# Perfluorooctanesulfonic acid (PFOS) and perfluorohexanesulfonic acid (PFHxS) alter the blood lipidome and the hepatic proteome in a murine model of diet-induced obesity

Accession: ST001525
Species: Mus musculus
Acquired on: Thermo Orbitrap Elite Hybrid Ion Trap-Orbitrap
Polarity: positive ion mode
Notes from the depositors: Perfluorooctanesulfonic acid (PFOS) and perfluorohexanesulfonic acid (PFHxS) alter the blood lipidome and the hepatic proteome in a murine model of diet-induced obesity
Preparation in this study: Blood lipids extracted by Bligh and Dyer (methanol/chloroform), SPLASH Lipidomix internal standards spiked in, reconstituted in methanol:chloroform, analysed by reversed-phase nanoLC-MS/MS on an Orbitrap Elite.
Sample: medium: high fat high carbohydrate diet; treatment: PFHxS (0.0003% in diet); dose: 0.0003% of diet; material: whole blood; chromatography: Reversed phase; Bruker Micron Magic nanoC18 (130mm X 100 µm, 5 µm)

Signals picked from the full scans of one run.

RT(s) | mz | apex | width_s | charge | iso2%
2592 | 709.147 | 4.1e4 | 16 | 1 | 33
2592 | 447.100 | 3.1e4 | 35 | 1 | 16
2597 | 352.340 | 1.4e5 | 51 | 1 | -
2597 | 815.212 | 5.4e4 | 54 | 1 | 54
2600 | 667.175 | 2.6e5 | 46 | 1 | 31
2600 | 651.144 | 1.9e5 | 46 | - | -
2612 | 707.168 | 1.9e5 | 31 | 1 | 31
2612 | 448.116 | 4.1e4 | 42 | - | -
2612 | 670.173 | 3.0e4 | 46 | - | -
2612 | 702.211 | 2.6e4 | 34 | 1 | 38
2661 | 373.103 | 3.1e4 | 32 | - | -
2669 | 445.120 | 1.5e6 | 32 | 1 | 21
2669 | 358.067 | 7.1e5 | 33 | - | -
2669 | 633.149 | 6.1e5 | 32 | 1 | 26
2669 | 373.098 | 5.9e5 | 26 | - | -
2669 | 577.125 | 1.6e5 | 26 | 1 | 23
2669 | 359.063 | 1.4e5 | 32 | 1 | -
2669 | 593.156 | 1.2e5 | 22 | 1 | 26
2669 | 374.097 | 6.3e4 | 26 | - | -
2669 | 628.193 | 3.6e4 | 26 | 1 | 33
2669 | 375.095 | 2.1e4 | 26 | 1 | -
2685 | 651.144 | 2.2e5 | 31 | 1 | 33
2685 | 689.156 | 2.0e4 | 39 | - | -
2689 | 504.108 | 8.3e5 | 35 | - | -
2689 | 963.250 | 6.2e5 | 42 | 1 | 83
2689 | 505.105 | 5.1e5 | 31 | 1 | 5
2689 | 352.340 | 2.1e5 | 55 | 1 | 2
2689 | 684.202 | 1.8e5 | 39 | 1 | 31
2689 | 1003.242 | 5.6e4 | 39 | 1 | 72
2689 | 537.534 | 5.2e4 | 39 | 1 | 9
2689 | 947.219 | 4.5e4 | 39 | 1 | 66
2689 | 998.286 | 3.4e4 | 35 | 1 | 65
2689 | 369.086 | 2.2e4 | 63 | 1 | -
2689 | 653.123 | 2.1e4 | 28 | 1 | 41
2689 | 690.156 | 1.5e4 | 31 | 1 | 24
2716 | 783.165 | 2.6e4 | 48 | 1 | 45
2724 | 543.099 | 6.4e4 | 30 | 1 | 23
2724 | 383.331 | 1.6e4 | 29 | 1 | -
2733 | 364.357 | 3.0e4 | 38 | 1 | -
2737 | 667.175 | 2.2e5 | 42 | - | -
2754 | 521.117 | 6.4e4 | 50 | 1 | -
2766 | 495.265 | 6.2e4 | 84 | 1 | -
2770 | 617.117 | 5.3e4 | 43 | 1 | 25
2770 | 612.161 | 1.7e4 | 36 | 1 | 30
2793 | 663.452 | 1.7e5 | 75 | 1 | 10
2793 | 607.389 | 5.9e4 | 90 | 1 | 8
2793 | 551.327 | 4.0e4 | 99 | 1 | 8
2821 | 707.168 | 1.2e6 | 23 | 1 | 46
2821 | 612.181 | 4.6e5 | 40 | - | -
2821 | 929.223 | 2.4e5 | 20 | 1 | 61
2821 | 615.138 | 2.3e5 | 16 | 1 | 21
2821 | 702.212 | 1.7e5 | 23 | 1 | 30
2829 | 667.175 | 3.8e5 | 35 | 1 | 31
2829 | 449.113 | 3.1e4 | 31 | 1 | -
2829 | 382.045 | 1.7e4 | 83 | - | -
2832 | 445.120 | 3.0e6 | 31 | 1 | 23
2832 | 358.067 | 6.3e5 | 103 | - | -
2832 | 651.144 | 2.8e5 | 58 | 1 | 29
2832 | 463.131 | 1.9e4 | 31 | 1 | -
2847 | 889.232 | 1.7e6 | 50 | 1 | 79
2847 | 741.194 | 8.9e5 | 46 | 1 | 48
2847 | 926.267 | 1.1e5 | 59 | 1 | 25
2847 | 874.201 | 8.8e4 | 46 | 1 | -
2847 | 764.572 | 5.0e4 | 20 | 1 | 14
2847 | 447.100 | 4.0e4 | 83 | - | -
2847 | 877.197 | 1.7e4 | 59 | 1 | -
2852 | 776.231 | 2.4e5 | 46 | 1 | 42
2877 | 929.223 | 4.6e5 | 59 | 1 | 63
2877 | 924.268 | 1.9e5 | 59 | 1 | -
2877 | 873.200 | 1.1e5 | 46 | - | -
2877 | 876.198 | 3.8e4 | 50 | - | -
2877 | 489.091 | 1.8e4 | 42 | - | -
2881 | 364.357 | 2.6e4 | 29 | 1 | -
2881 | 543.136 | 1.8e4 | 38 | - | -
2894 | 857.184 | 6.0e4 | 42 | 1 | 53
2919 | 615.139 | 8.6e5 | 53 | 1 | 23
2919 | 1151.279 | 5.1e4 | 21 | 1 | 93
2919 | 906.257 | 4.1e4 | 25 | 1 | 74
2919 | 1225.298 | 3.8e4 | 21 | 1 | 86
2919 | 1077.260 | 3.1e4 | 21 | - | -
2919 | 911.212 | 3.0e4 | 17 | 1 | 58
2919 | 536.164 | 2.7e4 | 95 | 1 | -
2919 | 587.162 | 1.9e4 | 53 | 1 | 25
2919 | 1300.317 | 1.6e4 | 17 | - | -
2919 | 980.276 | 1.5e4 | 21 | 1 | -
2923 | 467.102 | 2.7e6 | 45 | 1 | 23
2923 | 1079.261 | 2.6e4 | 21 | - | -
2923 | 471.095 | 2.6e4 | 45 | - | -
2923 | 986.232 | 1.7e4 | 13 | - | -
2935 | 636.162 | 1.7e4 | 53 | 1 | -
2939 | 650.177 | 2.8e4 | 53 | 1 | 32
2943 | 617.118 | 8.3e5 | 53 | 1 | 27
2943 | 618.136 | 5.6e4 | 53 | - | -
2943 | 415.073 | 3.4e4 | 70 | - | -
2943 | 624.198 | 1.8e4 | 32 | 1 | 33
2951 | 356.070 | 6.2e6 | 95 | - | -
2951 | 610.184 | 5.3e6 | 74 | 1 | 41
2951 | 418.996 | 1.8e5 | 97 | - | -
2951 | 557.151 | 6.6e4 | 37 | 1 | 21
2951 | 631.111 | 2.3e4 | 70 | 1 | 41
2951 | 403.963 | 2.1e4 | 85 | - | -
2955 | 577.126 | 2.4e6 | 65 | 1 | 32
2955 | 593.157 | 1.6e6 | 60 | 1 | 30
2955 | 595.137 | 3.7e5 | 40 | 1 | 25
2955 | 612.166 | 1.5e5 | 29 | 1 | 31
2955 | 359.063 | 1.4e5 | 114 | 1 | -
2955 | 373.081 | 9.2e4 | 150 | - | -
2955 | 374.079 | 1.7e4 | 150 | - | -
2955 | 647.163 | 1.5e4 | 25 | 1 | -
2963 | 369.086 | 2.3e4 | 166 | 1 | -
2963 | 404.961 | 1.5e4 | 76 | - | -
2967 | 355.070 | 1.8e7 | 122 | 1 | 22
2967 | 489.056 | 1.2e6 | 130 | 1 | 19
2967 | 400.985 | 6.4e5 | 106 | 1 | 15
2967 | 505.088 | 1.0e5 | 37 | 1 | -
2967 | 402.964 | 8.5e4 | 110 | - | -
2967 | 360.062 | 1.6e4 | 61 | - | -
2967 | 493.049 | 1.6e4 | 154 | - | -
2983 | 429.089 | 2.3e7 | 145 | 1 | 30
2983 | 415.037 | 4.1e6 | 69 | 1 | 20
2983 | 433.082 | 3.0e5 | 145 | 1 | 5
2983 | 369.122 | 7.4e4 | 73 | 1 | -
2983 | 419.031 | 4.7e4 | 69 | - | -
2983 | 401.021 | 2.6e4 | 150 | 1 | -
2983 | 478.000 | 1.5e4 | 150 | - | -
2987 | 367.992 | 2.5e5 | 57 | 1 | 13
2987 | 374.097 | 6.7e4 | 69 | - | -
2987 | 375.095 | 2.8e4 | 133 | - | -
2992 | 360.028 | 3.5e5 | 64 | 1 | -
2992 | 373.104 | 5.0e4 | 69 | - | -
2992 | 460.952 | 4.6e4 | 76 | - | -
2992 | 413.058 | 3.4e4 | 84 | - | -
2996 | 399.006 | 4.5e4 | 61 | 1 | -
2996 | 385.117 | 1.6e4 | 68 | - | -
3000 | 361.025 | 2.5e5 | 64 | - | -
3000 | 1185.305 | 2.3e5 | 52 | 1 | 103
3000 | 531.407 | 1.3e5 | 77 | 1 | -
3000 | 357.050 | 6.8e4 | 60 | - | -
3000 | 419.995 | 4.1e4 | 97 | - | -
3000 | 728.143 | 3.3e4 | 68 | - | -
3000 | 395.367 | 1.5e4 | 93 | - | -
3000 | 358.048 | 1.4e4 | 80 | - | -
3004 | 503.108 | 1.8e7 | 84 | 1 | 37
3004 | 445.120 | 9.0e6 | 84 | 1 | 25
3004 | 519.138 | 1.7e6 | 60 | 1 | 19
3004 | 359.028 | 1.7e6 | 92 | - | -
3004 | 725.163 | 1.1e6 | 56 | 1 | 36
3004 | 963.250 | 1.1e6 | 48 | 1 | 77
3004 | 889.231 | 9.2e5 | 48 | 1 | 64
3004 | 563.074 | 4.2e5 | 109 | 1 | 23
3004 | 507.101 | 3.6e5 | 80 | 1 | 4
3004 | 1111.286 | 2.8e5 | 48 | 1 | 101
3004 | 475.003 | 2.8e5 | 117 | 1 | 19
3004 | 1038.268 | 2.0e5 | 48 | 1 | 55
3004 | 1037.268 | 1.9e5 | 56 | - | -
3004 | 651.144 | 1.6e5 | 45 | 1 | 33
3004 | 449.113 | 1.2e5 | 80 | 1 | -
3004 | 549.021 | 1.1e5 | 109 | 1 | 32
3004 | 873.199 | 8.4e4 | 48 | 1 | 61
3004 | 947.218 | 8.2e4 | 40 | 1 | 70
3004 | 1259.324 | 7.0e4 | 56 | 1 | -
3004 | 382.044 | 5.5e4 | 56 | 1 | -
3004 | 767.135 | 5.0e4 | 44 | 1 | 42
3004 | 389.112 | 4.7e4 | 68 | 1 | -
3004 | 553.389 | 3.0e4 | 37 | - | -
3004 | 565.054 | 2.8e4 | 60 | 1 | -
3004 | 639.071 | 2.8e4 | 55 | 1 | 37
3004 | 420.993 | 2.8e4 | 101 | - | -
3004 | 433.047 | 2.7e4 | 52 | - | -
3004 | 729.140 | 2.5e4 | 52 | 1 | -
3004 | 523.132 | 2.4e4 | 55 | - | -
3004 | 517.123 | 2.3e4 | 73 | - | -
3004 | 491.036 | 2.2e4 | 60 | - | -
3004 | 1299.316 | 2.2e4 | 48 | - | -
3004 | 697.057 | 2.1e4 | 113 | 1 | -
3004 | 376.395 | 1.9e4 | 64 | - | -
3004 | 1334.345 | 1.8e4 | 40 | 1 | 67
3004 | 1096.257 | 1.6e4 | 36 | 1 | -
3004 | 491.089 | 1.5e4 | 77 | - | -
3004 | 989.189 | 1.4e4 | 37 | 1 | -
3008 | 637.092 | 1.6e5 | 76 | 1 | 33
3008 | 521.118 | 1.2e5 | 51 | 1 | 24
3008 | 1151.278 | 1.0e5 | 48 | - | -
3008 | 841.152 | 6.3e4 | 60 | 1 | 49
3008 | 667.175 | 5.6e4 | 55 | 1 | 43
3008 | 443.105 | 4.6e4 | 80 | 1 | -
3008 | 362.024 | 3.6e4 | 48 | - | -
3008 | 401.341 | 3.3e4 | 29 | - | -
3008 | 507.084 | 3.1e4 | 101 | 1 | -
3008 | 766.158 | 2.9e4 | 60 | - | -
3008 | 475.039 | 2.6e4 | 113 | 1 | -
3008 | 539.242 | 2.1e4 | 64 | - | -
3008 | 713.091 | 2.1e4 | 68 | - | -
3008 | 633.149 | 1.9e4 | 52 | - | -
3008 | 452.174 | 1.9e4 | 60 | - | -
3008 | 765.212 | 1.7e4 | 52 | 1 | -
3008 | 537.226 | 1.7e4 | 55 | - | -
3008 | 786.129 | 1.6e4 | 55 | - | -
3008 | 579.533 | 1.5e4 | 52 | - | -
3012 | 781.187 | 1.2e7 | 73 | 1 | 61
